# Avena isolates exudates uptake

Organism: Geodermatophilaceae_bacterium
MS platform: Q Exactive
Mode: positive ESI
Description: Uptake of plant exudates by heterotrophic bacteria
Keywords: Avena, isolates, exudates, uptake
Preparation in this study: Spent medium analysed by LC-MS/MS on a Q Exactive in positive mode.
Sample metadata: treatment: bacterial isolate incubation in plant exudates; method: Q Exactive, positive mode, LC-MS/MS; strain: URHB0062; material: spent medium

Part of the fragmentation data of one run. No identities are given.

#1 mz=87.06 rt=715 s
53.003 5
68.051 5
69.035 100
70.038 10
70.066 3

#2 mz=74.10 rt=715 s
55.906 1
56.051 1
58.066 1
74.097 100

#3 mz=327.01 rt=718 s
98.985 100
174.993 47
251.001 13

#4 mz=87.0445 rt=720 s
53.003 5
68.051 4
69.035 85
70.038 8
87.045 100

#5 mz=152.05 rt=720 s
58.066 13
59.074 25
83.111 1
89.060 1
112.998 1
119.899 1
125.161 1
130.027 1
134.060 3
152.048 100

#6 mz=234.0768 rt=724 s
88.022 5
112.074 33
144.994 100
234.078 57

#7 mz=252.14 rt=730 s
98.985 100
103.040 6
104.108 71
232.255 6

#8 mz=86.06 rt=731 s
53.003 6
68.050 5
69.035 100
86.061 36

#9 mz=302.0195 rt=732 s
70.066 15
90.948 13
99.949 14
112.100 100
114.936 16
157.007 13
174.009 17
230.000 16
243.007 22
302.021 75

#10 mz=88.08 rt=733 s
70.038 3
70.066 26
72.045 4
72.082 8
88.077 100

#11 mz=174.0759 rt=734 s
86.061 4
98.985 8
114.056 100
115.059 4
128.071 30
158.081 5
174.076 42

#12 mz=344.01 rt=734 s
69.935 5
70.943 4
112.100 36
112.940 10
130.951 5
172.015 9
228.003 9
241.012 9
300.025 100
302.022 17

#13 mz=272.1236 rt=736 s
130.050 14
143.082 38
143.950 1
191.997 1
254.114 5
255.098 30
256.102 2
272.125 100

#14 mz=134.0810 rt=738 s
55.019 8
56.051 8
70.066 14
71.050 30
98.061 100
99.045 22
116.071 38
117.055 7
134.082 28

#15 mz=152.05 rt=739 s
58.066 14
59.074 19
89.061 3
90.970 2
122.127 2
134.060 7
152.048 100

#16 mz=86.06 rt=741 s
53.003 6
68.050 5
69.035 100
86.061 44

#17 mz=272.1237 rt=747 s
130.051 15
143.082 39
212.096 14
255.099 29
272.125 100

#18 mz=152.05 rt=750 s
58.066 15
59.074 26
80.048 1
124.076 2
134.060 9
152.048 100

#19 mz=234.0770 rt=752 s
102.056 4
112.074 40
144.994 100
203.949 3
234.078 68

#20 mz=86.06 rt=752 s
53.003 5
68.050 5
69.034 100
86.061 64

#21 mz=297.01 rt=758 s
71.050 2
88.997 2
159.109 2
184.020 8
189.087 28
236.985 26
237.990 2
251.001 2
254.996 3
297.007 100

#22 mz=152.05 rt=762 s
58.066 15
59.074 22
84.872 1
122.878 1
134.061 7
152.048 100

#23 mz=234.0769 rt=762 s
85.069 3
112.074 28
118.062 4
144.993 100
234.077 65

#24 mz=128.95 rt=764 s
52.076 4
55.055 6
56.060 4
62.983 20
108.100 4
128.954 100

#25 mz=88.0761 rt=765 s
70.066 28
72.045 7
72.082 12
88.077 100

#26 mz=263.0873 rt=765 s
102.056 3
104.993 18
130.050 100
228.087 9
235.094 3
245.114 11
263.087 8

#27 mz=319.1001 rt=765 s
130.051 3
157.048 14
212.835 3
319.101 100

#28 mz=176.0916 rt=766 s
87.045 48
90.056 17
98.061 49
116.071 72
117.075 2
140.071 29
176.092 100

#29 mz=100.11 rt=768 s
55.055 24
56.966 7
59.061 100
60.045 4
83.086 47
100.113 13

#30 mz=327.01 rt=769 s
98.985 100
174.993 46
251.001 15

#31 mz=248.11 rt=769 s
60.046 4
132.066 100
182.081 12
212.092 6

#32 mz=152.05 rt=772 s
58.066 18
59.074 23
95.004 2
134.061 9
152.048 100

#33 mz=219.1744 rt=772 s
84.978 2
202.044 3
219.175 100

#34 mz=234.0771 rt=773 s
50.017 3
57.071 4
112.074 28
115.981 4
144.993 100
191.132 4
226.027 5
234.078 62

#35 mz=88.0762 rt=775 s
70.066 30
72.045 7
72.082 12
88.077 100

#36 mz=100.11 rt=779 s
55.055 22
56.966 11
59.061 100
60.046 3
71.953 4
83.086 48
100.113 20

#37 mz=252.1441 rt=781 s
59.050 5
81.873 3
98.985 55
104.108 36
161.151 4
193.880 4
252.145 100

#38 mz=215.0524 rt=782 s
53.967 3
74.097 17
77.894 3
132.073 3
215.053 100

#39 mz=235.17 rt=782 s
57.071 3
128.954 6
144.993 21
146.990 4
235.170 100

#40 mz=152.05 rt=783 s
58.066 17
59.074 24
60.958 2
69.954 2
87.878 2
123.045 3
127.879 2
134.060 7
152.048 100

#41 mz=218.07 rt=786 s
155.070 6
173.081 4
182.045 7
200.056 61
212.824 4
218.067 100

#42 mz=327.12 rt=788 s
84.079 3
98.985 87
125.915 3
174.993 39
206.258 3
208.058 6
251.001 18
309.107 36
327.115 100

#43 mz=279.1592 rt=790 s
57.071 10
71.087 4
149.024 100
150.027 4
167.034 5
182.046 3
200.056 11
212.845 3
218.067 34

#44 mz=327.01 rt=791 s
52.939 4
63.925 3
98.985 100
174.993 59
208.059 16
212.836 6
225.084 5
251.002 29
309.106 49

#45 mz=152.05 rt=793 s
58.066 18
59.074 22
107.118 2
134.061 9
152.048 100

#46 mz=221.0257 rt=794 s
62.983 7
87.978 25
98.976 3
105.004 10
117.988 48
142.983 3
160.994 100
221.026 9

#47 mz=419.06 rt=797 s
71.087 4
160.994 33
221.026 100
359.031 23
419.064 27

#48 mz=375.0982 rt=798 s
83.022 54
139.012 23
161.052 8
199.044 100

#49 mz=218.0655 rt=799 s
74.061 3
111.045 3
136.041 3
154.049 4
155.071 9
173.082 8
182.046 18
200.056 65
201.060 5
218.067 100

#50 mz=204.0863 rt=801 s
70.066 9
102.056 4
103.040 5
114.056 19
130.051 2
149.024 5
158.082 39
159.085 1
204.087 100

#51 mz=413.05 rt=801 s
137.888 3
183.108 3
236.992 34
255.002 25
292.981 47
297.023 19
310.994 4
353.013 100
413.046 48

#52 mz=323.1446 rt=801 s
132.066 6
142.087 7
146.082 5
186.077 71
204.087 23
211.108 78
241.118 5
269.114 100
305.136 52
323.146 78

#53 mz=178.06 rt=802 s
61.041 100
74.025 12
88.023 3
117.030 17
134.056 7

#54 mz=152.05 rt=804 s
58.066 15
59.074 27
132.896 1
134.060 7
152.048 100

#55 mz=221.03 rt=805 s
62.983 3
87.978 18
105.004 11
117.988 38
142.983 4
160.994 100
221.027 9

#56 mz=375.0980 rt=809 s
83.023 52
139.012 22
199.044 100
215.074 6

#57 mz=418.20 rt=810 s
117.989 3
160.994 29
197.104 5
221.026 89
359.031 20
418.205 100

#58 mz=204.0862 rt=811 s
56.051 1
70.066 8
102.056 4
103.040 5
114.056 19
130.050 2
149.024 7
158.082 38
204.087 100

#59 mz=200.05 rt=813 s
74.097 11
83.022 100
100.076 3
139.012 25

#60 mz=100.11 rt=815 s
55.055 30
56.966 10
58.030 3
59.061 100
60.045 3
71.953 4
83.086 54
100.113 20
